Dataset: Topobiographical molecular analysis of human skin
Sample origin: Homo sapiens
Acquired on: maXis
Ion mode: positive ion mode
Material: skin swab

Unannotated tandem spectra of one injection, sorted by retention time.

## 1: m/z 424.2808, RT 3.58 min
424.2791 [100%]
422.2631 [7%]
123.0417 [7%]
91.0557 [7%]
110.0717 [6%]
223.0887 [6%]
402.2076 [5%]
93.0457 [4%]
189.0218 [4%]
287.1053 [4%]

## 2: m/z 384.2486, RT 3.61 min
384.2486 [100%]
364.2462 [18%]
110.0703 [10%]
199.0940 [8%]
333.0751 [6%]
151.0855 [6%]
233.1447 [6%]
357.1192 [6%]
382.1954 [6%]
250.1843 [5%]

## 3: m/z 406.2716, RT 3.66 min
406.2708 [100%]
110.0717 [17%]
403.2459 [8%]
361.2651 [5%]
404.2747 [5%]
281.1250 [4%]
404.2529 [4%]
119.0477 [4%]
269.1376 [4%]
374.1573 [4%]

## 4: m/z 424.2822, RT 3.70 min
424.2791 [100%]
110.0715 [13%]
422.2628 [12%]
421.2360 [9%]
115.0535 [8%]
185.1116 [8%]
195.1083 [8%]
253.1316 [8%]
352.2145 [8%]
105.0652 [8%]

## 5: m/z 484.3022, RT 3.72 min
484.3019 [100%]
156.0751 [18%]
177.1145 [14%]
110.0706 [11%]
145.1049 [8%]
167.0639 [8%]
205.0859 [8%]
458.9274 [8%]
463.2821 [8%]
191.1408 [7%]

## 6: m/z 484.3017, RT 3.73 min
484.3011 [100%]
110.0704 [16%]
133.0835 [11%]
156.0747 [11%]
482.3004 [9%]
221.1480 [8%]
112.0367 [8%]
112.0809 [7%]
157.0848 [7%]
191.0692 [7%]

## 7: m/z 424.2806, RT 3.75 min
424.2788 [100%]
110.0723 [16%]
388.2477 [7%]
378.2737 [4%]
287.1333 [4%]
304.0969 [4%]
422.2188 [4%]
217.1979 [4%]
413.1667 [4%]
128.0628 [4%]

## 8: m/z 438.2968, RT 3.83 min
438.2939 [100%]
213.1455 [19%]
317.1667 [13%]
436.2336 [12%]
365.2453 [10%]
195.0956 [10%]
435.2427 [9%]
256.1506 [8%]
105.0371 [7%]
177.1331 [7%]

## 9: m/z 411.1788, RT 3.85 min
217.0829 [100%]
218.0842 [23%]
177.0947 [17%]
312.1269 [15%]
223.0792 [13%]
379.2433 [11%]
393.2614 [11%]
311.1758 [10%]
409.2195 [9%]
111.1168 [9%]

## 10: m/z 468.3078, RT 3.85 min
468.3065 [100%]
466.2919 [20%]
450.2923 [19%]
294.1393 [14%]
318.1835 [12%]
261.1421 [12%]
105.0325 [10%]
325.1188 [10%]
466.2449 [10%]
185.1034 [10%]

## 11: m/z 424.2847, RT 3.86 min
424.2803 [100%]
110.0710 [12%]
378.2726 [4%]
422.2545 [4%]
135.1141 [3%]
265.1409 [3%]
285.1794 [2%]
149.0640 [2%]
108.0450 [2%]
111.0716 [2%]

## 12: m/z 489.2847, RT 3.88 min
261.1082 [100%]
251.1610 [32%]
249.1412 [11%]
262.1151 [9%]
382.1992 [7%]
487.2509 [6%]
263.1171 [5%]
178.1293 [5%]
110.0689 [5%]
158.0981 [5%]

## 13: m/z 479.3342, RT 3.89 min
251.1612 [100%]
249.1443 [31%]
463.3030 [13%]
252.1629 [10%]
133.0971 [8%]
261.1576 [8%]
456.9996 [8%]
477.7153 [8%]
477.7631 [8%]
125.0412 [8%]

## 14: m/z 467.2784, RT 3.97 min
467.2730 [100%]
227.1246 [66%]
261.1101 [26%]
121.0384 [17%]
465.2768 [15%]
465.2399 [12%]
139.0531 [11%]
181.1189 [10%]
196.1592 [10%]
351.1777 [10%]

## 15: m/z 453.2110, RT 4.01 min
453.2106 [100%]
451.2704 [45%]
451.2208 [15%]
221.1213 [13%]
123.0815 [12%]
235.0947 [12%]
263.1568 [10%]
150.9878 [9%]
193.0807 [9%]
258.1495 [9%]

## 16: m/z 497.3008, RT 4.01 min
261.1098 [100%]
156.0773 [25%]
110.0726 [15%]
262.1134 [13%]
157.0788 [7%]
186.0769 [7%]
404.2358 [5%]
495.3076 [5%]
495.2757 [5%]
379.7081 [4%]

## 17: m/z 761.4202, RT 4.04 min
419.2984 [100%]
401.2893 [87%]
437.3089 [51%]
402.2922 [34%]
383.2785 [28%]
420.3031 [22%]
129.0532 [18%]
165.0753 [13%]
438.3121 [13%]
121.1005 [10%]

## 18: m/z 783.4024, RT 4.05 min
783.3964 [100%]
621.3466 [37%]
622.3508 [20%]
131.0841 [12%]
459.2975 [12%]
623.3400 [10%]
780.8912 [10%]
501.3008 [9%]
619.3275 [9%]
373.2197 [8%]

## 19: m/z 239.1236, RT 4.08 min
163.0755 [100%]
105.0332 [73%]
164.0786 [23%]
106.0364 [11%]
121.1005 [5%]
95.0878 [5%]
177.1635 [4%]
199.1642 [4%]
117.0904 [4%]
153.0690 [4%]

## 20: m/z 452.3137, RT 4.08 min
452.3137 [100%]
110.0705 [27%]
309.1666 [8%]
338.1744 [8%]
293.1364 [8%]
253.2029 [7%]
95.0502 [6%]
277.1021 [6%]
120.0781 [5%]
155.0729 [5%]

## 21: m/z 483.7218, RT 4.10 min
255.2321 [100%]
219.2114 [22%]
272.0891 [22%]
468.1283 [21%]
237.2241 [16%]
145.0497 [15%]
348.1030 [15%]
159.1236 [14%]
167.1434 [14%]
481.2353 [13%]

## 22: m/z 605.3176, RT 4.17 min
605.3106 [100%]
365.1329 [42%]
443.2627 [18%]
261.1119 [13%]
203.0529 [12%]
603.1877 [11%]
107.0820 [10%]
338.1998 [10%]
357.2054 [10%]
585.3353 [9%]

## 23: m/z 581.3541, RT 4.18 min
401.2881 [100%]
241.2154 [45%]
383.2801 [38%]
579.3500 [36%]
402.2923 [23%]
384.2819 [13%]
163.0597 [12%]
129.0541 [11%]
337.1031 [11%]
242.2182 [10%]

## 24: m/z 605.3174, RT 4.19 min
605.3134 [100%]
365.1370 [22%]
261.1107 [14%]
203.0493 [13%]
603.3091 [12%]
116.0729 [10%]
292.1714 [10%]
137.0599 [9%]
151.0781 [9%]
240.1575 [9%]

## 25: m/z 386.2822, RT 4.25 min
386.2791 [100%]
182.0912 [32%]
340.2746 [15%]
218.1016 [12%]
384.2452 [11%]
324.2660 [11%]
192.0762 [9%]
216.1530 [9%]
120.0570 [8%]
152.1185 [7%]

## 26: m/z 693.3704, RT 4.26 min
693.3674 [100%]
531.3182 [21%]
203.0541 [16%]
532.3251 [14%]
679.3938 [11%]
365.1263 [9%]
369.2573 [7%]
129.1067 [7%]
544.3326 [7%]
145.1011 [6%]

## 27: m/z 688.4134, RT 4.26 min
329.2664 [100%]
347.2784 [45%]
311.2555 [25%]
688.4075 [18%]
135.1140 [17%]
348.2822 [14%]
219.2079 [13%]
330.2735 [11%]
365.1004 [11%]
95.0878 [11%]

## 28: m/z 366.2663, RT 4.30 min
348.2549 [100%]
364.2191 [59%]
145.1048 [47%]
107.0862 [37%]
119.0846 [36%]
164.0758 [28%]
150.1266 [27%]
325.0543 [27%]
331.2344 [27%]
123.0462 [26%]

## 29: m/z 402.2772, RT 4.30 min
358.2835 [100%]
402.2744 [80%]
340.2739 [37%]
359.2913 [22%]
248.2382 [14%]
384.2702 [13%]
341.2733 [13%]
122.0953 [10%]
363.2014 [9%]
385.2195 [8%]

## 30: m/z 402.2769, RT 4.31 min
358.2835 [100%]
402.2745 [68%]
359.2868 [41%]
340.2744 [33%]
278.1285 [19%]
260.1157 [19%]
248.2389 [15%]
384.2686 [11%]
132.1013 [10%]
150.1005 [10%]

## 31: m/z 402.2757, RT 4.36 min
402.2736 [100%]
358.2844 [100%]
340.2735 [53%]
359.2846 [35%]
248.2334 [15%]
157.0997 [13%]
96.0824 [10%]
163.1120 [10%]
164.1157 [10%]
384.2686 [10%]

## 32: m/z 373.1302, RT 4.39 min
373.1269 [100%]
153.0204 [8%]
313.0631 [8%]
315.0933 [7%]
323.0524 [7%]
273.1119 [6%]
327.0511 [6%]
343.0742 [6%]
109.0995 [6%]
267.0673 [6%]

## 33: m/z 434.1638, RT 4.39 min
255.2311 [100%]
434.1606 [28%]
237.2201 [15%]
219.2097 [15%]
256.2343 [13%]
261.0274 [7%]
149.1315 [7%]
220.2127 [6%]
238.2254 [5%]
425.1552 [5%]

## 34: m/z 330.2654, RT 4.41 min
330.2654 [100%]
271.1910 [23%]
293.2111 [21%]
149.0608 [19%]
157.1219 [12%]
311.2234 [10%]
158.1275 [8%]
211.1326 [8%]
139.1096 [7%]
137.0953 [7%]

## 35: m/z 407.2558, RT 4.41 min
407.2522 [100%]
390.2759 [20%]
139.0491 [16%]
154.0150 [14%]
110.0693 [11%]
121.0400 [10%]
405.2269 [9%]
155.1075 [8%]
123.0439 [7%]
135.1163 [7%]

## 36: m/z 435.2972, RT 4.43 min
255.2318 [100%]
237.2214 [38%]
219.2102 [36%]
256.2333 [25%]
238.2249 [19%]
185.1570 [14%]
129.0888 [12%]
433.2099 [12%]
433.2509 [11%]
141.1613 [11%]

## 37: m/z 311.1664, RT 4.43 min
311.1656 [100%]
105.0672 [25%]
277.1802 [17%]
295.2239 [14%]
119.0868 [13%]
309.1346 [12%]
291.2008 [12%]
155.1002 [11%]
303.2136 [10%]
180.1492 [9%]

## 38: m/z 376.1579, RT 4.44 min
376.1565 [100%]
374.2493 [30%]
367.1509 [25%]
201.0065 [16%]
261.0280 [14%]
161.0584 [11%]
374.2912 [11%]
301.1021 [10%]
357.2045 [10%]
356.2161 [10%]

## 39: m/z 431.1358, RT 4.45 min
431.1319 [100%]
287.0532 [68%]
357.0573 [24%]
340.0557 [21%]
329.0688 [20%]
429.2535 [19%]
291.1940 [18%]
231.0640 [16%]
343.0488 [15%]
358.0649 [15%]

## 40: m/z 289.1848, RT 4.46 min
271.1731 [100%]
272.1758 [17%]
211.1169 [10%]
273.1759 [6%]
253.1605 [6%]
213.1310 [6%]
105.0693 [5%]
151.1111 [5%]
189.1605 [5%]
229.1269 [5%]

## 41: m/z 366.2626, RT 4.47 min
366.2614 [100%]
348.2551 [43%]
349.2558 [16%]
228.1267 [14%]
117.0647 [12%]
152.1088 [12%]
213.1095 [12%]
321.0735 [11%]
170.0815 [10%]
185.1279 [10%]

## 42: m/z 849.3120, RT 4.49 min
849.3055 [100%]
473.2431 [40%]
311.1903 [33%]
261.0274 [29%]
635.2933 [21%]
279.0405 [20%]
219.0168 [20%]
293.1788 [18%]
201.0064 [14%]
353.1972 [13%]

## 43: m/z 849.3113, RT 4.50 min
849.3053 [100%]
473.2420 [35%]
311.1882 [28%]
261.0282 [21%]
279.0367 [19%]
293.1795 [18%]
201.0069 [18%]
474.2466 [16%]
635.2888 [16%]
219.0153 [15%]

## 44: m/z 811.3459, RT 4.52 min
359.0620 [100%]
233.0292 [79%]
377.0713 [49%]
243.0498 [41%]
539.1279 [40%]
503.1012 [30%]
145.0498 [26%]
99.0089 [26%]
521.1090 [23%]
255.2307 [22%]

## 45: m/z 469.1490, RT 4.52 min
469.1456 [100%]
467.2761 [39%]
105.0734 [11%]
256.1621 [9%]
350.1580 [8%]
359.0760 [8%]
449.0742 [8%]
457.7656 [8%]
127.1108 [8%]
161.1275 [8%]

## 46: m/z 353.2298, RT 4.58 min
353.2306 [100%]
351.2135 [14%]
335.2182 [12%]
351.1779 [12%]
110.0694 [11%]
300.1576 [8%]
105.0734 [8%]
156.0724 [8%]
255.1112 [8%]
325.6570 [8%]

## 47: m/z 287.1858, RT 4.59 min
285.2902 [100%]
272.2520 [97%]
285.1499 [94%]
105.0721 [90%]
168.1862 [87%]
106.0887 [77%]
188.1455 [77%]
121.0672 [74%]
208.0750 [74%]
235.2138 [74%]

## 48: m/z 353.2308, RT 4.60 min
353.2289 [100%]
351.1759 [16%]
156.0780 [12%]
351.2088 [10%]
336.2237 [9%]
261.2286 [7%]
335.2204 [7%]
110.0716 [6%]
151.1003 [6%]
335.2743 [6%]

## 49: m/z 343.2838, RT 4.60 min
240.2317 [100%]
241.2353 [35%]
163.0762 [28%]
105.0334 [12%]
168.0787 [8%]
164.0802 [6%]
185.1387 [5%]
144.0984 [5%]
181.1575 [5%]
280.6882 [5%]

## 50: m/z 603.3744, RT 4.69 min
313.1795 [100%]
316.2838 [37%]
298.2718 [13%]
314.1820 [12%]
365.1396 [12%]
143.1040 [10%]
251.2546 [9%]
315.1768 [8%]
601.2725 [7%]
101.0628 [7%]

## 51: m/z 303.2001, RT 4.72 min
285.1887 [100%]
286.1928 [22%]
203.1802 [17%]
267.1802 [13%]
121.1018 [12%]
287.1810 [10%]
91.0553 [9%]
119.0883 [7%]
111.0804 [6%]
135.1135 [5%]

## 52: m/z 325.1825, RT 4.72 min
325.1807 [100%]
285.2796 [13%]
273.1829 [12%]
267.1619 [11%]
323.2186 [11%]
218.9069 [10%]
314.8026 [10%]
144.0484 [8%]
187.1570 [8%]
233.1844 [8%]

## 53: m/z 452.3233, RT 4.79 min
255.2314 [100%]
237.2215 [17%]
256.2339 [15%]
219.2096 [14%]
238.2231 [14%]
440.1015 [11%]
273.2477 [8%]
123.1147 [8%]
219.0981 [7%]
450.3236 [7%]

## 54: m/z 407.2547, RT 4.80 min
407.2533 [100%]
121.0400 [33%]
405.2564 [16%]
389.2450 [16%]
105.0692 [11%]
390.2516 [10%]
362.2287 [7%]
269.1544 [7%]
292.2229 [7%]
334.1650 [7%]

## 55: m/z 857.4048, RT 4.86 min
377.0716 [100%]
243.0493 [46%]
378.0706 [42%]
557.1323 [19%]
395.0842 [16%]
261.0588 [16%]
283.2621 [15%]
540.1213 [14%]
396.0838 [12%]
127.0389 [10%]

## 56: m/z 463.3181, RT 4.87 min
463.3171 [100%]
445.3026 [14%]
446.3102 [7%]
122.0954 [5%]
107.0855 [4%]
302.2429 [4%]
461.2496 [4%]
121.0986 [3%]
136.1104 [3%]
207.1382 [3%]

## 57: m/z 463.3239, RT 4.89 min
283.2612 [100%]
265.2533 [28%]
461.2534 [17%]
284.2685 [12%]
247.2433 [11%]
266.2565 [11%]
199.1654 [11%]
227.1972 [10%]
110.0611 [10%]
247.1591 [9%]

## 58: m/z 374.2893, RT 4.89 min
358.1045 [100%]
183.0272 [87%]
343.0792 [86%]
306.2529 [72%]
283.0624 [68%]
118.0486 [61%]
328.0634 [57%]
211.0259 [52%]
271.0563 [51%]
300.0527 [51%]

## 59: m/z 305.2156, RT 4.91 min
287.2037 [100%]
288.2066 [14%]
303.1936 [11%]
189.1313 [8%]
221.1895 [8%]
125.0936 [7%]
289.2102 [7%]
259.2067 [7%]
303.1147 [6%]
137.1043 [5%]

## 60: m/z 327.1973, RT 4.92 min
327.1959 [100%]
285.2773 [10%]
155.1398 [9%]
170.0953 [8%]
98.9850 [8%]
325.1995 [7%]
110.9786 [7%]
107.0868 [6%]
229.1247 [6%]
255.1048 [6%]

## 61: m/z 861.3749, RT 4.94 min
861.3705 [100%]
485.3039 [36%]
717.3683 [34%]
718.3682 [25%]
435.1077 [25%]
481.4689 [23%]
365.2658 [16%]
359.0699 [14%]
486.3144 [14%]
692.3018 [14%]

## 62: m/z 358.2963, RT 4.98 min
358.2959 [100%]
299.2196 [13%]
163.0728 [13%]
300.2228 [10%]
164.0783 [7%]
169.1940 [6%]
215.2012 [5%]
297.2674 [5%]
115.0897 [4%]
280.1153 [4%]

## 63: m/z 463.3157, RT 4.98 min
463.3160 [100%]
445.3040 [37%]
446.3095 [5%]
106.0713 [5%]
401.2737 [5%]
110.0601 [4%]
128.0707 [4%]
112.0735 [4%]
119.0824 [4%]
121.1031 [4%]

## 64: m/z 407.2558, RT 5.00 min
407.2525 [100%]
389.2420 [21%]
121.0399 [10%]
390.2455 [4%]
311.1076 [3%]
405.2580 [3%]
122.0417 [3%]
191.1407 [2%]
203.1409 [2%]
393.2626 [2%]

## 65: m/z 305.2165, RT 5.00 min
287.2037 [100%]
303.1934 [19%]
303.1247 [11%]
289.2044 [10%]
107.0841 [10%]
288.2064 [9%]
105.0713 [7%]
121.0693 [6%]
161.1333 [6%]
161.0971 [5%]

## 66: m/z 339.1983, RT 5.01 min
339.1950 [100%]
337.1035 [42%]
301.2160 [12%]
125.0635 [11%]
337.2350 [10%]
299.1509 [9%]
297.1129 [9%]
177.1251 [8%]
305.1484 [7%]
161.1349 [6%]

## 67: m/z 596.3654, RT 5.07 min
399.2727 [100%]
381.2625 [51%]
382.2682 [31%]
417.2820 [29%]
593.3317 [23%]
363.2545 [22%]
418.2889 [20%]
400.2781 [19%]
351.1733 [15%]
237.2237 [13%]

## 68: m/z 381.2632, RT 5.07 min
381.2607 [100%]
91.0582 [11%]
120.0696 [11%]
141.0803 [11%]
107.0842 [10%]
194.1653 [10%]
207.1726 [10%]
319.1422 [10%]
379.2461 [10%]
344.2565 [10%]

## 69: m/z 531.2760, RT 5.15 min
119.0849 [100%]
133.0641 [25%]
531.2775 [24%]
263.1261 [23%]
120.0902 [17%]
529.3474 [15%]
397.2032 [13%]
307.1186 [9%]
275.1323 [8%]
135.0809 [7%]

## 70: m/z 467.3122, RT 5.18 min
467.3109 [100%]
449.3012 [54%]
450.3053 [24%]
134.0974 [15%]
105.0712 [13%]
451.3098 [11%]
146.1123 [9%]
239.1725 [8%]
94.0726 [8%]
135.0631 [8%]

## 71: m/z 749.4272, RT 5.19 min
437.1925 [100%]
438.1953 [23%]
393.2334 [13%]
107.0511 [11%]
361.2411 [10%]
229.1004 [9%]
366.2844 [9%]
464.3134 [9%]
322.1606 [8%]
327.2047 [8%]

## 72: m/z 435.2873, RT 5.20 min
435.2835 [100%]
417.2697 [15%]
121.0418 [14%]
137.0926 [12%]
328.6704 [10%]
122.0470 [8%]
424.1953 [8%]
268.0821 [8%]
133.0605 [7%]
179.1072 [7%]

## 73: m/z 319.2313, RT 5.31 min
301.2183 [100%]
302.2213 [26%]
317.3231 [22%]
303.2214 [8%]
316.3170 [4%]
128.0629 [4%]
235.2075 [3%]
135.1149 [3%]
273.2239 [3%]
274.2401 [3%]

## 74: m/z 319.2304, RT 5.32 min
301.2191 [100%]
302.2228 [41%]
303.2193 [23%]
317.3246 [13%]
150.0608 [13%]
137.0901 [12%]
273.2191 [12%]
235.1677 [11%]
167.0688 [9%]
274.2400 [9%]

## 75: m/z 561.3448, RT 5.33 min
345.2058 [100%]
337.1043 [77%]
319.1858 [65%]
559.3192 [65%]
431.2756 [61%]
387.2122 [54%]
177.0853 [53%]
445.2513 [53%]
503.3014 [53%]
334.0917 [46%]

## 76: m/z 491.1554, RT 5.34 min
334.0959 [100%]
149.0590 [23%]
105.0332 [18%]
475.1049 [16%]
335.0963 [11%]
371.0814 [10%]
389.0902 [6%]
249.0425 [5%]
267.0500 [5%]
476.1099 [4%]

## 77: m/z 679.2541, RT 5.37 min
337.1035 [100%]
365.1349 [66%]
338.1104 [28%]
366.1393 [26%]
367.1339 [16%]
223.1750 [11%]
364.1951 [11%]
300.9365 [11%]
288.1957 [10%]
113.9621 [10%]

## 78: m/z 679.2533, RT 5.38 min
365.1363 [100%]
337.1038 [54%]
366.1365 [30%]
338.1057 [9%]
414.1981 [9%]
677.4050 [9%]
208.0634 [8%]
311.2636 [8%]
337.0349 [8%]
353.2189 [8%]

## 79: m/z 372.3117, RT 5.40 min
372.3098 [100%]
313.2357 [18%]
149.0613 [8%]
339.2491 [6%]
130.0913 [5%]
93.0765 [5%]
203.1770 [4%]
101.0989 [4%]
149.0932 [4%]
268.2636 [4%]

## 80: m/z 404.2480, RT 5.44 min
237.1484 [100%]
191.1068 [87%]
135.0818 [28%]
107.0482 [27%]
91.0519 [23%]
192.1123 [22%]
173.0928 [18%]
111.0787 [17%]
161.0986 [15%]
404.2508 [14%]

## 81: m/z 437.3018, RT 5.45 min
437.3010 [100%]
419.2883 [71%]
420.2897 [24%]
435.2859 [18%]
434.3174 [9%]
243.1402 [7%]
435.3391 [7%]
241.1182 [6%]
367.1720 [6%]
375.2633 [6%]

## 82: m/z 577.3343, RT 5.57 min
577.3329 [100%]
575.3160 [17%]
461.2516 [14%]
309.1718 [13%]
345.1996 [13%]
164.0784 [11%]
259.1311 [11%]
319.1862 [11%]
362.2033 [11%]
387.2145 [10%]

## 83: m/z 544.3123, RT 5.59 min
259.1561 [100%]
183.1035 [95%]
487.3099 [95%]
430.2611 [79%]
329.1981 [62%]
125.0945 [52%]
303.1876 [49%]
541.3267 [49%]
253.1175 [47%]
105.0713 [45%]

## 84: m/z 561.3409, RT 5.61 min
561.3413 [100%]
429.2585 [21%]
345.2036 [20%]
559.3137 [11%]
503.2958 [10%]
319.1892 [10%]
283.1384 [8%]
419.2455 [8%]
263.2033 [7%]
278.1856 [7%]

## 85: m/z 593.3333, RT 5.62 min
593.3295 [100%]
275.1253 [30%]
276.1280 [25%]
351.1825 [11%]
289.1759 [10%]
291.1566 [10%]
377.1916 [10%]
281.2463 [9%]
299.2555 [9%]
361.1955 [8%]

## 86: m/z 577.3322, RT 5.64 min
577.3346 [100%]
337.1055 [20%]
303.1519 [18%]
361.2042 [16%]
575.3165 [16%]
335.1819 [16%]
445.2583 [15%]
261.1075 [14%]
275.1308 [14%]
261.1437 [13%]

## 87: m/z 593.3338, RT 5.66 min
593.3285 [100%]
275.1267 [26%]
361.1974 [11%]
377.1900 [11%]
351.1750 [11%]
591.3264 [10%]
329.1713 [10%]
365.1422 [9%]
227.0590 [9%]
461.2631 [7%]

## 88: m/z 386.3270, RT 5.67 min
386.3269 [100%]
115.0862 [17%]
112.1189 [10%]
272.1635 [9%]
297.1752 [9%]
142.0438 [9%]
167.1025 [9%]
384.2335 [9%]
317.1916 [8%]
316.1895 [8%]

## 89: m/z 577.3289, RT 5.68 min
577.3319 [100%]
345.1992 [26%]
275.1639 [25%]
575.3174 [20%]
275.1259 [20%]
277.1398 [18%]
259.1317 [15%]
337.1172 [14%]
245.1253 [13%]
329.1718 [13%]

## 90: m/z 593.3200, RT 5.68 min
593.3260 [100%]
275.1261 [62%]
591.3267 [26%]
123.0409 [21%]
361.1942 [14%]
403.2026 [13%]
377.1899 [12%]
495.2659 [12%]
277.1384 [12%]
211.0885 [12%]

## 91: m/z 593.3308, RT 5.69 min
593.3309 [100%]
275.1259 [44%]
276.1285 [16%]
591.3096 [16%]
377.1834 [12%]
591.3621 [11%]
335.1786 [10%]
351.1757 [10%]
361.2004 [10%]
121.0695 [10%]

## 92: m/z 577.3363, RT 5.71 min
577.3350 [100%]
277.1393 [14%]
575.3143 [14%]
345.2029 [13%]
361.1927 [11%]
319.1895 [11%]
261.1443 [9%]
419.2389 [9%]
261.1141 [8%]
259.1302 [8%]

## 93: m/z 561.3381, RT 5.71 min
561.3370 [100%]
345.2026 [24%]
559.3265 [19%]
429.2582 [18%]
293.2100 [17%]
463.2704 [15%]
302.1886 [13%]
319.1907 [13%]
403.2360 [13%]
149.0552 [13%]

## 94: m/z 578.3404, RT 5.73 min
578.3380 [100%]
275.1224 [49%]
345.2044 [33%]
361.1970 [33%]
576.3153 [26%]
277.1435 [26%]
320.1551 [22%]
261.1490 [21%]
462.2599 [20%]
263.1261 [19%]

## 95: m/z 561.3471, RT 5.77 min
293.2067 [100%]
302.1888 [50%]
559.3249 [45%]
291.1942 [38%]
335.1812 [37%]
235.0971 [33%]
157.0975 [29%]
345.2088 [28%]
319.1912 [27%]
385.2354 [26%]

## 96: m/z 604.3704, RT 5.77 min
604.3702 [100%]
259.1514 [21%]
125.0945 [14%]
243.1596 [13%]
602.3340 [12%]
569.3343 [11%]
105.0679 [11%]
365.1342 [10%]
337.1049 [10%]
275.1175 [9%]

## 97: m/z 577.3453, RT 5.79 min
275.1262 [100%]
261.1463 [69%]
301.1749 [59%]
337.1047 [57%]
259.1245 [51%]
309.2080 [49%]
345.1989 [47%]
287.1540 [42%]
346.2071 [39%]
123.0427 [38%]

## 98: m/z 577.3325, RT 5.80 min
577.3335 [100%]
275.1283 [22%]
575.3097 [15%]
461.2524 [11%]
345.2013 [9%]
265.1432 [8%]
365.1259 [7%]
361.2015 [7%]
221.1168 [6%]
275.1605 [6%]

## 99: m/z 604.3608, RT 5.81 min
365.1386 [100%]
135.0797 [74%]
275.1215 [66%]
243.1624 [64%]
244.1617 [60%]
569.3218 [56%]
186.1169 [54%]
143.1028 [50%]
484.9661 [50%]
111.0815 [48%]

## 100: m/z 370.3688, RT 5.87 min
370.3665 [100%]
181.0898 [10%]
296.1479 [9%]
125.0969 [8%]
268.2613 [8%]
91.0544 [7%]
102.0909 [7%]
138.0908 [7%]
170.1256 [7%]
196.1066 [7%]
